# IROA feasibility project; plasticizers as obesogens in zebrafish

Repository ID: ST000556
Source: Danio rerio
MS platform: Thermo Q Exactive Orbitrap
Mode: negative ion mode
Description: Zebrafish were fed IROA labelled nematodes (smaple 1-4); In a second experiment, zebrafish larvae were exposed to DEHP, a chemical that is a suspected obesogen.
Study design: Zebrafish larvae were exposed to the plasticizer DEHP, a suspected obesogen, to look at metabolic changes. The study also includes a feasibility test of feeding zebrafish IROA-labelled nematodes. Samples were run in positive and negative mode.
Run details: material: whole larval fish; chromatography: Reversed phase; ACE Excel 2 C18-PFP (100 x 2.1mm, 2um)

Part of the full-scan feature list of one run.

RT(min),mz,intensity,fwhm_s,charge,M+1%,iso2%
10.35,367.213,2.2e4,2,1,28,-
10.37,225.113,1.9e4,3,-,-,-
10.38,370.114,2.3e4,2,-,-,-
10.39,375.166,1.4e5,2,1,20,5
10.39,112.998,5.7e4,23,-,-,-
10.39,92.025,4.5e4,3,-,-,-
10.40,85.004,1.0e5,15,-,-,-
10.40,449.277,4.3e4,2,1,22,-
10.40,340.122,2.4e4,2,1,25,-
10.42,211.098,7.8e4,3,1,14,-
10.42,283.119,2.6e4,3,1,9,-
10.43,223.097,7.7e4,2,1,13,-
10.43,179.108,6.0e4,2,1,15,-
10.43,245.079,1.8e4,3,-,-,-
10.44,599.285,1.9e4,3,1,37,-
10.46,92.007,7.7e4,8,-,-,-
10.46,237.111,6.1e4,2,1,13,-
10.46,93.008,3.2e4,6,-,-,-
10.47,170.944,2.4e4,49,-,-,-
10.48,128.959,1.8e4,50,-,-,-
10.49,439.246,3.4e4,2,1,21,41
10.49,287.150,5.3e4,2,1,16,-
10.50,227.129,2.2e4,2,-,-,-
10.51,112.989,4.9e4,4,-,-,-
10.51,171.103,3.9e4,3,1,7,-
10.54,329.233,2.6e4,3,1,27,-
10.54,363.121,2.5e4,2,-,-,-
10.54,180.079,2.0e4,3,-,-,-
10.56,173.118,7.8e4,2,1,11,-
10.56,417.214,2.5e4,3,1,22,-
10.58,83.024,7.4e4,55,-,-,-
10.58,198.041,1.9e4,2,-,-,-
10.58,310.165,1.4e5,2,1,17,-
10.58,92.007,8.0e4,3,-,-,-
10.58,129.976,7.1e4,50,-,-,-
10.58,135.971,3.5e4,51,-,-,-
10.58,378.151,2.3e4,2,1,12,-
10.58,278.152,2.2e4,2,-,-,-
10.58,153.007,2.0e4,6,-,-,-
10.58,372.135,2.0e4,2,-,-,-
10.59,85.004,1.0e5,9,-,-,-
10.59,112.989,4.9e4,3,-,-,-
10.59,90.998,2.5e4,15,-,-,-
10.60,92.007,7.3e4,7,-,-,-
10.61,439.246,3.3e4,2,1,30,36
10.61,210.040,5.2e4,4,1,14,-
10.64,330.138,6.8e4,2,1,16,-
10.65,169.087,5.4e4,3,1,12,-
10.65,92.025,4.2e4,5,-,-,-
10.65,267.087,1.9e4,3,-,-,-
10.66,112.989,4.5e4,3,-,-,-
10.68,85.004,9.6e4,3,-,-,-
10.69,335.124,5.9e4,3,1,18,-
10.69,271.154,2.2e4,2,1,11,-
10.69,384.936,2.8e4,49,-,-,-
10.70,85.004,1.0e5,3,-,-,-
10.70,197.963,2.6e4,49,-,-,-
10.71,104.954,5.6e4,30,-,-,-
10.71,141.092,2.0e4,3,-,-,-
10.72,248.960,1.1e5,50,-,-,-
10.72,146.966,3.4e4,32,-,-,-
10.72,403.197,3.1e4,3,1,27,-
10.73,446.906,2.3e4,49,-,-,-
10.74,92.025,4.1e4,5,-,-,-
10.74,119.947,3.1e4,50,-,-,-
10.74,285.170,1.9e4,4,-,-,-
10.74,227.129,2.6e4,3,1,10,-
10.75,306.919,2.7e4,48,-,-,-
10.76,112.998,5.6e4,25,-,-,-
10.77,225.150,4.7e4,3,1,21,-
10.78,92.025,4.3e4,2,-,-,-
10.78,165.056,2.3e4,3,-,-,-
10.79,452.921,2.1e4,48,-,-,-
10.81,316.947,5.7e4,49,-,-,-
10.81,378.919,4.0e4,49,-,-,-
10.81,229.144,2.0e4,3,-,-,-
10.82,238.931,2.9e4,49,-,-,-
10.83,90.999,2.1e4,13,-,-,-
10.83,92.007,7.3e4,8,-,-,-
10.83,92.025,4.3e4,3,1,5,-
10.83,241.145,4.1e4,6,1,16,-
10.84,351.217,5.8e4,3,1,24,-
10.85,169.087,2.9e4,3,1,8,-
10.87,92.007,7.6e4,3,-,-,-
10.87,314.183,3.7e4,2,-,-,-
10.87,502.091,2.4e4,2,-,-,-
10.88,93.008,3.7e4,12,-,-,-
10.88,401.132,3.6e4,2,-,-,-
10.88,300.132,5.2e4,3,-,-,-
10.88,230.505,3.3e4,3,-,-,-
10.88,156.270,1.1e5,3,-,-,-
10.88,155.860,6.9e4,3,-,-,-
10.88,268.114,2.8e4,2,-,-,-
10.89,266.116,9.8e4,2,-,-,-
10.89,276.145,9.7e4,2,-,-,-
10.89,328.116,8.5e4,2,-,-,-
10.89,545.241,6.4e4,2,1,20,-
10.89,98.995,5.1e4,2,-,-,-
10.89,564.292,4.9e4,2,-,-,-
10.89,619.243,3.9e4,2,-,-,-
